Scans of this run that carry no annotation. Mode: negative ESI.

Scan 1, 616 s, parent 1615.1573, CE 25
255.2311  0.351
259.2398  0.050
281.2466  1.000
282.2491  0.031
283.2622  0.364
301.5398  0.115
303.2308  0.983
304.2327  0.047
480.3047  0.053
508.3358  0.104
744.5505  0.786
745.5526  0.049
794.5660  0.765
795.5743  0.095
804.5767  0.033
854.5798  0.038

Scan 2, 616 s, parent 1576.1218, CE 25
78.9576  0.031
140.0099  0.053
196.0362  0.043
229.1942  0.048
283.2348  0.132
283.2675  0.586
301.5569  0.044
303.2321  0.037
327.2307  1.000
328.2344  0.050
331.2617  0.069
480.3056  0.157
766.5342  0.047
790.5350  0.756
791.5368  0.107

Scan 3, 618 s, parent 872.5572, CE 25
112.9838  1.000

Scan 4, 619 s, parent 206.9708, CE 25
118.9912  0.161
121.0278  0.031
162.9810  1.000
164.8935  0.035
206.9707  0.421

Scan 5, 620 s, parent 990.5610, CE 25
111.9828  0.038
112.9838  1.000
149.9731  0.042
180.9698  0.073
254.9346  0.042
464.9548  0.042
922.4777  0.046

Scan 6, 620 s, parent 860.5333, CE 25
88.0882  0.126
152.9941  0.184
281.2471  0.414
283.2654  0.292
327.2308  0.309
328.2348  0.332
331.2621  1.000
338.8196  0.149
455.2294  0.144
481.3104  0.151
697.3849  0.154
791.5402  0.173
792.5400  0.916
860.5323  0.384

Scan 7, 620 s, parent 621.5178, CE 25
84.0071  1.000
128.9138  0.669
168.0330  0.748
176.9083  0.745
211.2071  0.793

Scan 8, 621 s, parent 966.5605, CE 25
112.9838  1.000
180.9712  0.077
642.5603  0.031
845.0747  0.033

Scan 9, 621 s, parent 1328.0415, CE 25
144.8920  0.348
279.2364  0.371
309.3575  0.375
327.2310  1.000
373.4553  0.412
517.4303  0.379
612.0557  0.370
790.5350  0.946
1027.9695  0.395
1108.5005  0.415
1169.9338  0.424

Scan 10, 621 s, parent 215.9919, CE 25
144.0072  0.022
215.9915  1.000

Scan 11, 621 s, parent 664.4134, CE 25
126.9031  1.000
227.0404  0.031

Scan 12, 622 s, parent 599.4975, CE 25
105.9394  0.822
110.0296  0.743
144.9728  0.920
323.1528  0.942
408.2281  1.000

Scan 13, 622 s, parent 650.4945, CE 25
87.6426  0.216
98.2563  0.232
112.9837  1.000
301.5222  0.448
301.5621  0.424
387.8417  0.234
409.7351  0.205

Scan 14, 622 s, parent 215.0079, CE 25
214.9594  0.006
215.0079  1.000
215.0564  0.007

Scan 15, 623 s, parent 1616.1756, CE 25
279.2309  1.000
283.2621  0.326
508.3372  0.056
770.5657  0.810
771.5705  0.048
830.5872  0.035

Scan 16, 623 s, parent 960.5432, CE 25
96.0592  0.030
118.9650  0.050
132.9549  0.031
146.9593  0.313
174.9542  1.000
593.6700  0.038

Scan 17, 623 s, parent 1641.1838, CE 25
168.0419  0.046
279.2309  1.000
280.2346  0.224
283.2622  0.531
284.2655  0.120
301.5394  0.156
303.2307  0.698
304.2342  0.191
508.3368  0.102
770.5654  0.485
771.5693  0.388
794.5654  0.390
795.5689  0.419
796.5740  0.092

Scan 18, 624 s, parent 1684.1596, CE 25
112.9838  1.000
279.2307  0.159
283.2635  0.055
770.5660  0.137

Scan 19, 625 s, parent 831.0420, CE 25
279.2310  1.000
283.2622  0.331
508.3368  0.053
770.5662  0.440

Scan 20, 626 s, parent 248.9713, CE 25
107.0223  0.010
110.9306  0.014
248.9713  1.000

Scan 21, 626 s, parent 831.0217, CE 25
279.2309  1.000
283.2621  0.324
508.3371  0.054
770.5660  0.453

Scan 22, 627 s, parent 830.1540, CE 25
87.6467  0.720
87.8392  0.744
117.1666  0.673
135.2607  0.713
279.2325  1.000
493.7879  0.686
494.0352  0.835

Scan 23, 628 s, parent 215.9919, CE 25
144.0072  0.023
172.0018  0.005
215.9914  1.000

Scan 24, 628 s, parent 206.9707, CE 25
118.9913  0.146
121.0277  0.052
162.9810  1.000
206.9708  0.462

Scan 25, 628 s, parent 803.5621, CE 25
255.2320  0.373
256.2341  0.251
279.2304  1.000
280.2343  0.522
308.2662  0.077
409.2306  0.057
481.3113  0.056
729.8005  0.063
742.5239  0.078
743.5392  0.698
803.5720  0.156

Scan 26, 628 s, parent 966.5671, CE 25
112.9838  1.000
113.8938  0.044
117.9915  0.034
146.8358  0.034
180.9714  0.083
573.4399  0.045

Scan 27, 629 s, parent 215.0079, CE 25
214.9592  0.008
215.0078  1.000
215.0564  0.006
215.0697  0.005
215.1269  0.006

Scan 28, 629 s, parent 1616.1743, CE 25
279.2309  1.000
283.2621  0.292
508.3370  0.058
770.5659  0.807
771.5712  0.041
830.5990  0.035

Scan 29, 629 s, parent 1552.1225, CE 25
140.0094  0.047
259.2408  0.044
281.2462  0.042
283.2624  0.389
301.5217  0.044
303.2308  1.000
303.2700  0.049
480.3062  0.083
766.5350  0.474

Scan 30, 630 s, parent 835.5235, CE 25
140.0101  0.039
152.9948  0.030
196.0367  0.034
259.2403  0.068
260.2459  0.034
279.2314  0.053
280.2342  0.054
281.2380  0.051
283.2625  0.417
284.2651  0.236
303.2307  1.000
304.2342  0.573
480.3047  0.080
481.3073  0.069
766.5390  0.087
767.5385  0.542

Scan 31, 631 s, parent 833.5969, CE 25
110.9293  0.040
279.2310  0.827
280.2343  1.000
281.2375  0.583
282.2413  0.173
283.2625  0.252
284.2666  0.344
285.2680  0.177
363.3045  0.037
510.3373  0.043
511.3488  0.039
516.5306  0.032
656.6558  0.032
771.5669  0.085
772.5729  0.212
773.5754  0.869

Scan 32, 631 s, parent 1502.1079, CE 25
96.5313  0.036
116.0715  0.033
196.0355  0.036
230.3076  0.040
253.2139  0.057
255.2312  0.405
281.2465  1.000
303.2332  0.063
356.4424  0.042
452.2756  0.055
569.6062  0.044
716.5190  0.564

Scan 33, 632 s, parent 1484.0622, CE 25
140.0106  0.039
253.2147  0.050
255.2308  0.307
259.2396  0.055
281.2466  0.693
283.2624  0.400
303.2309  1.000
452.2771  0.042
480.3069  0.111
716.5214  0.371
766.5358  0.471
1288.5411  0.033

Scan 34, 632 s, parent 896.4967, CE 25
82.8954  0.039
126.9033  0.126
230.1677  0.062
283.2616  0.089
297.9995  0.178
303.2312  0.194
433.1878  0.178
452.1992  0.048
469.2012  0.045
564.2574  0.348
584.2281  0.199
691.4863  0.049
731.6272  0.052
896.4918  1.000

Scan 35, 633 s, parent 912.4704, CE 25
110.9359  0.154
138.0548  0.099
227.2747  0.336
285.9773  0.471
536.2429  0.461
552.2405  0.230
556.2136  0.150
580.2321  1.000
581.2393  0.124
600.2014  0.387
820.4551  0.908

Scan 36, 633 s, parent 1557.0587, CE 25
140.0098  0.042
259.2413  0.064
283.2621  0.416
303.2307  1.000
304.2336  0.061
480.3057  0.091
766.5353  0.438
767.5375  0.049

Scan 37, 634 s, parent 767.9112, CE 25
140.0099  0.065
196.0359  0.040
259.2412  0.076
260.2444  0.054
283.2622  0.477
284.2656  0.332
303.2308  1.000
304.2341  0.847
480.3062  0.068
481.3098  0.082

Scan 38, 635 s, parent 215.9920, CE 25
144.0072  0.025
215.9919  1.000

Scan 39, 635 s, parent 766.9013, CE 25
140.0099  0.036
259.2412  0.071
283.2623  0.415
303.2308  1.000
480.3067  0.081

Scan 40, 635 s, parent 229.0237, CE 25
211.1317  0.009
229.0236  1.000

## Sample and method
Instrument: Thermo Q Exactive Plus Orbitrap
Sample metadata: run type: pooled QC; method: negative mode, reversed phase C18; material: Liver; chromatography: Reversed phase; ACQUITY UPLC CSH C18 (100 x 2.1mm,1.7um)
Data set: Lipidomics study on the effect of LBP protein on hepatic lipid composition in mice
